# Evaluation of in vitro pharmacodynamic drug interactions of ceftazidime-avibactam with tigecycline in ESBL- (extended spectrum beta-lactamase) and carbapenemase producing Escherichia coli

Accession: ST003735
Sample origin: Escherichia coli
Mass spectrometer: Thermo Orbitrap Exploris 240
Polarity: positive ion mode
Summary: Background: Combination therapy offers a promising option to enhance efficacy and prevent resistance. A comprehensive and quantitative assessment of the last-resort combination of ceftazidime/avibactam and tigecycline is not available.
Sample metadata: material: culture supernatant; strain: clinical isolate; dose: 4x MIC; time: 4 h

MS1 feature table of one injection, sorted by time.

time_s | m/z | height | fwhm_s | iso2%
1 | 72.0806 | 1.8e6 | 7 | -
3 | 60.0443 | 1.1e6 | 11 | -
3 | 106.0497 | 6.2e5 | 7 | -
6 | 118.0860 | 2.6e6 | 10 | -
6 | 100.0755 | 5.8e5 | 32 | -
7 | 76.0391 | 5.8e5 | 8 | -
8 | 72.0806 | 1.8e6 | 4 | -
9 | 90.0548 | 2.1e6 | 16 | -
11 | 130.0497 | 9.2e5 | 13 | -
12 | 72.0806 | 1.8e6 | 7 | -
14 | 60.0443 | 9.0e5 | 7 | -
14 | 106.0497 | 5.6e5 | 6 | -
15 | 72.0806 | 1.8e6 | 4 | -
17 | 76.0392 | 5.7e5 | 12 | -
19 | 72.0806 | 1.8e6 | 5 | -
19 | 120.0653 | 1.7e6 | 15 | -
20 | 132.1017 | 5.7e6 | 11 | -
20 | 117.0738 | 1.0e6 | 12 | -
22 | 60.0443 | 1.1e6 | 35 | -
23 | 106.0497 | 6.1e5 | 8 | -
24 | 90.0548 | 1.9e6 | 7 | -
24 | 72.0806 | 1.9e6 | 13 | -
27 | 76.0392 | 5.7e5 | 4 | -
28 | 86.0963 | 3.3e6 | 5 | -
28 | 70.0650 | 2.7e6 | 6 | -
28 | 120.0653 | 1.7e6 | 10 | -
28 | 132.0653 | 1.6e6 | 21 | -
30 | 130.0497 | 9.4e5 | 7 | -
35 | 106.0497 | 6.3e5 | 8 | -
37 | 86.0963 | 3.4e6 | 9 | -
37 | 150.0581 | 2.4e6 | 4 | -
38 | 132.0653 | 1.6e6 | 14 | -
39 | 86.0962 | 3.3e6 | 14 | -
41 | 708.5103 | 1.1e6 | 5 | -
41 | 778.5154 | 6.4e5 | 8 | -
42 | 72.0806 | 1.8e6 | 16 | -
42 | 520.3113 | 1.8e6 | 5 | 20
42 | 628.1938 | 1.7e6 | 7 | 32
42 | 446.2744 | 1.4e6 | 5 | -
42 | 371.1009 | 1.3e6 | 6 | 15
42 | 606.3477 | 1.2e6 | 5 | -
42 | 130.0497 | 1.2e6 | 16 | -
42 | 534.3266 | 1.0e6 | 5 | -
42 | 554.1752 | 9.4e5 | 5 | -
42 | 703.2130 | 7.4e5 | 9 | -
42 | 592.3317 | 7.3e5 | 6 | -
43 | 506.2955 | 5.6e6 | 5 | 5
43 | 357.1905 | 4.6e6 | 5 | 7
43 | 404.2276 | 3.9e6 | 5 | -
43 | 485.2893 | 3.7e6 | 6 | 10
43 | 434.2745 | 2.9e6 | 5 | -
43 | 369.1905 | 2.8e6 | 5 | -
43 | 492.2799 | 2.7e6 | 5 | -
43 | 518.2955 | 2.6e6 | 5 | -
43 | 502.3158 | 2.5e6 | 6 | -
43 | 355.1748 | 2.0e6 | 5 | -
43 | 389.2168 | 1.8e6 | 5 | 12
43 | 329.1956 | 1.6e6 | 5 | -
43 | 401.2167 | 1.5e6 | 5 | -
43 | 422.2534 | 1.4e6 | 6 | -
43 | 504.2797 | 1.4e6 | 5 | -
43 | 570.4569 | 1.1e6 | 6 | -
43 | 510.3057 | 1.0e6 | 5 | -
43 | 432.2588 | 1.0e6 | 5 | -
43 | 410.2535 | 8.6e5 | 5 | -
43 | 385.2218 | 8.4e5 | 6 | -
43 | 371.2061 | 8.2e5 | 5 | -
43 | 685.4344 | 8.2e5 | 7 | -
43 | 343.1748 | 8.2e5 | 5 | -
43 | 341.1956 | 8.1e5 | 5 | -
43 | 297.1693 | 7.5e5 | 5 | -
43 | 411.1986 | 7.2e5 | 5 | -
43 | 420.2589 | 6.7e5 | 5 | -
43 | 265.1432 | 6.6e5 | 6 | -
43 | 327.1799 | 6.5e5 | 6 | -
43 | 387.2011 | 5.7e5 | 5 | -
44 | 269.1381 | 6.9e6 | 5 | -
44 | 241.1433 | 3.7e6 | 5 | -
44 | 301.1643 | 2.8e6 | 5 | -
44 | 257.1382 | 2.3e6 | 5 | 8
44 | 322.2010 | 2.1e6 | 7 | -
44 | 318.1908 | 2.0e6 | 5 | -
44 | 305.1744 | 1.7e6 | 6 | -
44 | 556.4412 | 1.6e6 | 5 | -
44 | 512.4153 | 1.5e6 | 5 | -
44 | 468.3890 | 1.3e6 | 6 | -
44 | 255.1225 | 1.3e6 | 5 | -
44 | 526.4308 | 1.2e6 | 5 | -
44 | 600.4672 | 1.2e6 | 5 | -
44 | 424.3630 | 1.1e6 | 5 | -
44 | 482.4047 | 1.1e6 | 6 | -
44 | 644.4934 | 1.0e6 | 5 | -
44 | 209.1170 | 9.7e5 | 5 | -
44 | 438.3786 | 9.4e5 | 5 | -
44 | 181.1221 | 9.4e5 | 5 | -
44 | 614.4830 | 9.4e5 | 5 | -
44 | 163.0752 | 9.0e5 | 5 | -
44 | 227.1276 | 8.6e5 | 6 | -
44 | 504.3231 | 8.4e5 | 7 | -
44 | 658.5090 | 7.1e5 | 5 | -
44 | 195.1014 | 6.8e5 | 6 | -
44 | 688.5195 | 6.6e5 | 5 | -
44 | 380.3368 | 5.9e5 | 5 | -
44 | 394.3525 | 5.9e5 | 5 | -
44 | 107.0854 | 5.9e5 | 6 | -
44 | 475.2970 | 5.7e5 | 6 | -
45 | 680.4792 | 6.2e6 | 9 | 12
45 | 338.3415 | 2.9e6 | 8 | -
45 | 432.2379 | 1.6e6 | 6 | -
45 | 702.2124 | 1.4e6 | 9 | -
45 | 229.1432 | 1.2e6 | 5 | -
45 | 776.2308 | 9.5e5 | 8 | 44
45 | 306.1908 | 8.5e5 | 5 | -
45 | 610.1833 | 8.1e5 | 8 | 33
45 | 291.1225 | 5.7e5 | 5 | -
46 | 415.2113 | 5.4e6 | 5 | -
46 | 536.1648 | 3.4e6 | 7 | 26
46 | 171.1378 | 5.7e5 | 7 | -
47 | 387.1929 | 3.1e6 | 5 | -
47 | 312.2531 | 3.0e6 | 6 | 8
47 | 268.2270 | 2.5e6 | 7 | -
47 | 298.2738 | 2.3e6 | 5 | -
47 | 252.2321 | 1.4e6 | 5 | -
47 | 316.2844 | 1.4e6 | 5 | -
47 | 280.2632 | 1.3e6 | 5 | -
47 | 334.2350 | 1.1e6 | 5 | -
47 | 228.1956 | 1.0e6 | 8 | -
47 | 336.2506 | 9.8e5 | 5 | -
47 | 295.2265 | 6.6e5 | 5 | -
47 | 494.2836 | 6.1e5 | 5 | -
47 | 384.2952 | 5.9e5 | 5 | -
48 | 294.2425 | 5.5e6 | 6 | -
48 | 310.2375 | 2.8e6 | 6 | -
48 | 292.2270 | 2.3e6 | 5 | -
48 | 299.2327 | 2.0e6 | 5 | -
48 | 347.2327 | 1.3e6 | 5 | -
48 | 366.2250 | 1.0e6 | 5 | -
48 | 343.2114 | 9.5e5 | 4 | -
48 | 298.3466 | 9.4e5 | 5 | -
48 | 350.2300 | 7.9e5 | 5 | -
48 | 472.3013 | 7.3e5 | 5 | -
48 | 277.2160 | 7.3e5 | 5 | -
48 | 276.2320 | 6.4e5 | 5 | -
48 | 266.2113 | 6.0e5 | 5 | -
49 | 370.2698 | 6.8e6 | 4 | -
49 | 340.2228 | 6.7e6 | 5 | 11
49 | 344.2428 | 3.4e6 | 5 | -
49 | 332.2793 | 2.6e6 | 4 | -
49 | 278.2476 | 2.3e6 | 4 | -
49 | 330.2637 | 2.3e6 | 4 | -
49 | 359.2175 | 2.2e6 | 3 | -
49 | 327.1912 | 2.0e6 | 4 | -
49 | 328.2480 | 1.9e6 | 4 | -
49 | 314.2688 | 1.8e6 | 6 | -
49 | 333.2171 | 1.4e6 | 4 | -
49 | 341.2069 | 1.3e6 | 4 | -
49 | 309.2269 | 1.3e6 | 4 | -
49 | 270.2426 | 1.2e6 | 4 | -
49 | 172.1331 | 1.1e6 | 4 | -
49 | 373.2331 | 9.3e5 | 4 | -
49 | 326.2324 | 9.0e5 | 4 | -
49 | 279.2317 | 8.5e5 | 5 | -
49 | 325.2008 | 7.2e5 | 4 | -
49 | 270.3154 | 7.2e5 | 6 | -
49 | 306.2063 | 6.5e5 | 4 | -
49 | 170.1174 | 6.5e5 | 16 | -
49 | 356.2541 | 5.2e6 | 4 | -
49 | 305.1856 | 2.6e6 | 4 | -
49 | 368.2540 | 2.3e6 | 3 | -
49 | 325.1755 | 1.6e6 | 3 | -
49 | 181.1334 | 1.2e6 | 4 | -
49 | 331.2012 | 1.1e6 | 5 | -
49 | 186.1487 | 9.3e5 | 5 | -
49 | 352.2231 | 9.3e5 | 5 | -
49 | 398.2285 | 8.8e5 | 4 | -
49 | 420.2488 | 6.2e5 | 5 | -
50 | 271.2015 | 4.4e6 | 4 | -
50 | 392.2541 | 4.4e6 | 4 | -
50 | 213.1596 | 3.9e6 | 5 | -
50 | 552.3385 | 2.8e6 | 3 | -
50 | 505.3016 | 2.6e6 | 3 | -
50 | 354.2385 | 2.0e6 | 6 | -
50 | 346.2603 | 1.7e6 | 5 | -
50 | 158.1174 | 1.6e6 | 6 | -
50 | 261.1595 | 1.4e6 | 4 | -
50 | 324.1915 | 1.3e6 | 12 | -
50 | 359.1811 | 1.1e6 | 3 | -
50 | 425.2757 | 8.7e5 | 6 | -
50 | 228.4168 | 8.2e5 | 15 | -
50 | 455.2862 | 7.2e5 | 6 | -
50 | 381.2143 | 6.8e5 | 5 | -
50 | 358.2332 | 6.0e5 | 10 | -
50 | 414.2597 | 5.9e5 | 5 | -
51 | 470.2969 | 6.6e6 | 6 | -
51 | 245.1283 | 6.2e6 | 8 | -
51 | 489.3066 | 4.7e6 | 5 | -
51 | 257.1858 | 3.2e6 | 12 | -
51 | 582.3245 | 1.1e6 | 4 | -
51 | 344.2175 | 9.7e5 | 6 | -
51 | 287.1963 | 8.5e5 | 8 | -
51 | 386.2285 | 7.5e5 | 10 | -
51 | 460.2636 | 7.1e5 | 9 | -
51 | 454.2655 | 6.1e5 | 8 | -
52 | 369.1653 | 2.0e6 | 14 | -
52 | 429.2704 | 1.2e6 | 8 | -
52 | 498.3030 | 1.2e6 | 5 | -
52 | 511.2867 | 9.5e5 | 6 | -
52 | 553.3332 | 9.2e5 | 5 | -
52 | 612.3346 | 8.0e5 | 5 | -
52 | 346.2333 | 6.0e5 | 17 | -
52 | 554.3025 | 5.9e5 | 7 | -
53 | 489.2369 | 1.2e6 | 12 | -
54 | 303.2138 | 1.4e6 | 6 | -
54 | 376.2552 | 1.1e6 | 6 | -
55 | 415.2548 | 4.5e6 | 13 | -
55 | 497.2713 | 3.0e6 | 8 | -
55 | 191.1541 | 2.8e6 | 11 | -
55 | 411.2599 | 2.2e6 | 13 | -
55 | 374.2283 | 2.1e6 | 17 | -
55 | 527.2818 | 1.1e6 | 11 | -
55 | 586.2864 | 1.0e6 | 7 | -
55 | 440.2499 | 9.0e5 | 12 | -
55 | 561.7983 | 8.0e5 | 6 | -
55 | 291.1701 | 7.5e5 | 14 | -
55 | 433.2422 | 7.3e5 | 6 | -
55 | 179.1541 | 6.7e5 | 12 | -
55 | 431.2496 | 6.0e5 | 12 | -
56 | 463.2887 | 2.5e6 | 9 | -
56 | 261.1268 | 1.2e6 | 11 | -
56 | 364.1839 | 8.6e5 | 7 | -
56 | 397.2443 | 5.7e5 | 15 | -
57 | 227.1388 | 2.9e6 | 15 | -
57 | 270.1922 | 1.4e6 | 18 | -
57 | 360.1913 | 1.2e6 | 17 | -
57 | 403.1496 | 8.2e5 | 15 | -
57 | 165.1384 | 6.6e5 | 10 | -
57 | 380.1579 | 6.4e5 | 6 | -
58 | 132.1017 | 6.7e6 | 54 | -
58 | 376.1863 | 3.1e6 | 8 | -
58 | 255.1701 | 2.9e6 | 6 | -
58 | 479.2972 | 2.1e6 | 15 | -
58 | 584.3282 | 1.9e6 | 5 | -
58 | 259.1649 | 1.6e6 | 6 | -
58 | 340.1864 | 1.4e6 | 6 | -
58 | 371.2285 | 1.4e6 | 17 | -
58 | 479.2626 | 1.2e6 | 10 | -
58 | 328.1866 | 1.0e6 | 6 | -
58 | 321.1806 | 9.9e5 | 9 | -
58 | 378.2133 | 7.0e5 | 20 | -
58 | 443.2496 | 6.9e5 | 16 | -
58 | 243.1490 | 6.9e5 | 9 | -
59 | 243.1337 | 4.7e6 | 6 | -
59 | 485.2600 | 2.6e6 | 4 | -
59 | 196.1160 | 1.0e6 | 16 | -
59 | 151.1228 | 1.0e6 | 16 | -
59 | 360.1584 | 9.9e5 | 6 | -
59 | 225.1232 | 8.0e5 | 15 | -
59 | 380.1943 | 7.9e5 | 16 | -
59 | 343.2356 | 6.8e5 | 6 | -
60 | 683.4690 | 3.8e6 | 6 | -
60 | 471.2445 | 2.3e6 | 7 | -
60 | 709.4826 | 1.9e6 | 6 | -
60 | 783.5407 | 1.4e6 | 5 | -
60 | 780.5213 | 1.2e6 | 6 | -
60 | 355.1497 | 9.5e5 | 9 | -
60 | 201.1232 | 9.4e5 | 17 | -
60 | 449.2732 | 9.0e5 | 10 | -
60 | 295.1107 | 8.9e5 | 7 | -
60 | 675.4644 | 7.6e5 | 9 | -
60 | 169.0970 | 6.7e5 | 22 | -
60 | 719.4690 | 6.0e5 | 6 | -
60 | 414.2344 | 5.8e5 | 16 | -
60 | 302.2071 | 5.8e5 | 19 | -
61 | 588.4322 | 6.3e6 | 5 | -
61 | 366.2359 | 5.2e6 | 11 | -
61 | 510.3280 | 5.1e6 | 6 | -
61 | 289.1542 | 3.6e6 | 5 | -
61 | 181.0970 | 3.6e6 | 18 | 50
61 | 382.2099 | 3.5e6 | 10 | -
61 | 586.3802 | 3.3e6 | 9 | -
61 | 199.1803 | 3.0e6 | 6 | -
61 | 330.2383 | 3.0e6 | 5 | -
61 | 72.0806 | 2.7e6 | 24 | -
61 | 376.2227 | 2.6e6 | 7 | -
61 | 350.1741 | 1.8e6 | 18 | -
61 | 414.2790 | 1.7e6 | 6 | -
61 | 364.2203 | 1.7e6 | 10 | -
61 | 261.1229 | 1.7e6 | 19 | -
61 | 461.2731 | 1.6e6 | 16 | -
61 | 754.5059 | 1.5e6 | 8 | -
61 | 428.2946 | 1.5e6 | 6 | -
61 | 247.1109 | 1.5e6 | 8 | -
61 | 532.3098 | 1.4e6 | 10 | -
61 | 213.1232 | 1.4e6 | 18 | -
61 | 316.1287 | 1.2e6 | 7 | -
61 | 707.4666 | 1.2e6 | 6 | -
61 | 693.4509 | 1.2e6 | 6 | -
61 | 441.2972 | 1.2e6 | 7 | -
61 | 505.3017 | 1.2e6 | 6 | -
61 | 477.2468 | 1.2e6 | 11 | -
61 | 766.5059 | 1.0e6 | 5 | -
61 | 588.3419 | 9.9e5 | 7 | -
61 | 412.2227 | 9.8e5 | 6 | -
61 | 408.2489 | 9.8e5 | 7 | -
61 | 586.3257 | 8.6e5 | 4 | -
61 | 183.1490 | 8.3e5 | 15 | -
61 | 211.1075 | 7.8e5 | 23 | -
61 | 378.2383 | 7.7e5 | 5 | -
61 | 173.1283 | 7.5e5 | 18 | -
61 | 183.1126 | 6.8e5 | 19 | -
61 | 201.1596 | 6.3e5 | 5 | -
61 | 210.1348 | 5.9e5 | 7 | -
62 | 332.2177 | 4.7e6 | 19 | -
62 | 199.1075 | 4.6e6 | 21 | -
62 | 326.2071 | 4.2e6 | 19 | 10
62 | 659.4696 | 4.0e6 | 12 | -
62 | 655.4378 | 3.8e6 | 7 | -
62 | 657.4538 | 3.7e6 | 11 | -
62 | 360.2126 | 3.7e6 | 13 | -
62 | 489.2736 | 2.8e6 | 6 | -
62 | 394.2333 | 2.7e6 | 12 | -
62 | 318.2020 | 2.4e6 | 16 | -
62 | 350.2046 | 1.8e6 | 23 | -
62 | 445.3015 | 1.1e6 | 6 | -
62 | 366.1787 | 1.0e6 | 18 | -
62 | 246.1826 | 9.1e5 | 11 | -
62 | 681.4512 | 8.8e5 | 16 | -
62 | 620.3644 | 8.5e5 | 7 | -
62 | 548.2835 | 8.4e5 | 8 | -
62 | 622.4165 | 8.2e5 | 5 | -
62 | 572.3103 | 8.0e5 | 7 | -
62 | 740.4903 | 7.6e5 | 6 | -
62 | 574.4170 | 7.0e5 | 10 | -
62 | 337.2230 | 6.9e5 | 10 | -
62 | 570.3489 | 6.6e5 | 16 | -
62 | 228.4184 | 6.0e5 | 7 | -
62 | 313.1544 | 6.0e5 | 5 | -
62 | 329.2199 | 5.7e5 | 14 | -
62 | 643.4380 | 3.5e6 | 8 | -
62 | 199.1439 | 2.6e6 | 11 | -
62 | 560.4010 | 2.4e6 | 9 | -
62 | 631.4381 | 1.2e6 | 7 | -
62 | 171.1490 | 9.4e5 | 21 | -
62 | 665.4199 | 6.8e5 | 7 | -
62 | 653.4206 | 6.1e5 | 7 | -
63 | 314.2072 | 3.8e6 | 19 | -
63 | 242.1861 | 3.4e6 | 24 | -
63 | 90.0548 | 2.1e6 | 52 | -
63 | 336.1915 | 1.7e6 | 17 | -
63 | 641.4223 | 6.6e5 | 12 | -
64 | 338.2046 | 2.1e6 | 15 | -
65 | 354.1786 | 1.3e6 | 17 | -
65 | 263.1423 | 9.9e5 | 15 | -
66 | 172.0967 | 8.3e5 | 36 | -
67 | 572.4010 | 1.5e6 | 14 | -
67 | 263.1385 | 1.0e6 | 32 | -
67 | 544.3699 | 7.9e5 | 12 | -
68 | 88.1119 | 8.4e5 | 27 | -
71 | 155.0813 | 1.6e6 | 21 | -
73 | 133.0316 | 6.3e5 | 54 | -
74 | 70.0650 | 3.2e6 | 43 | -
77 | 74.0599 | 6.2e5 | 44 | -
78 | 90.0548 | 1.8e6 | 4 | -
78 | 120.0806 | 1.0e6 | 11 | -
79 | 226.1549 | 6.8e5 | 30 | -
83 | 304.2995 | 3.7e6 | 29 | -
83 | 594.3972 | 5.8e5 | 27 | -
84 | 228.1705 | 6.3e5 | 31 | -
86 | 90.0548 | 1.7e6 | 9 | -
86 | 354.2383 | 1.1e6 | 5 | -
87 | 341.2069 | 6.2e5 | 5 | -
87 | 132.1017 | 5.9e6 | 5 | -
87 | 340.2228 | 5.2e6 | 4 | -
87 | 370.2697 | 2.5e6 | 6 | -
88 | 297.2169 | 1.3e6 | 5 | -
88 | 327.1911 | 1.2e6 | 5 | -
88 | 252.1474 | 7.8e5 | 19 | -
89 | 154.0861 | 4.2e6 | 14 | -
89 | 301.2119 | 2.3e6 | 6 | -
89 | 359.2173 | 1.1e6 | 5 | -
89 | 305.3029 | 8.0e5 | 22 | -
89 | 603.3954 | 6.2e5 | 4 | -
91 | 356.2540 | 2.9e6 | 4 | -
91 | 195.1126 | 2.0e6 | 5 | -
91 | 365.1857 | 1.3e6 | 4 | -
91 | 344.2436 | 9.9e5 | 5 | -
92 | 368.2542 | 4.1e6 | 5 | -
92 | 144.1018 | 3.7e6 | 4 | -
92 | 287.1963 | 3.3e6 | 5 | -
92 | 331.2013 | 3.0e6 | 5 | -
92 | 325.1755 | 2.5e6 | 4 | -
92 | 467.3223 | 1.1e6 | 5 | -
92 | 357.2018 | 9.9e5 | 6 | -
92 | 335.1964 | 8.0e5 | 5 | -
92 | 102.0548 | 7.3e5 | 90 | -
92 | 386.2648 | 6.7e5 | 5 | -
92 | 112.1120 | 5.9e5 | 6 | -
93 | 289.1581 | 6.7e6 | 4 | -
93 | 191.1542 | 3.9e6 | 3 | -
93 | 312.1916 | 1.7e6 | 5 | -
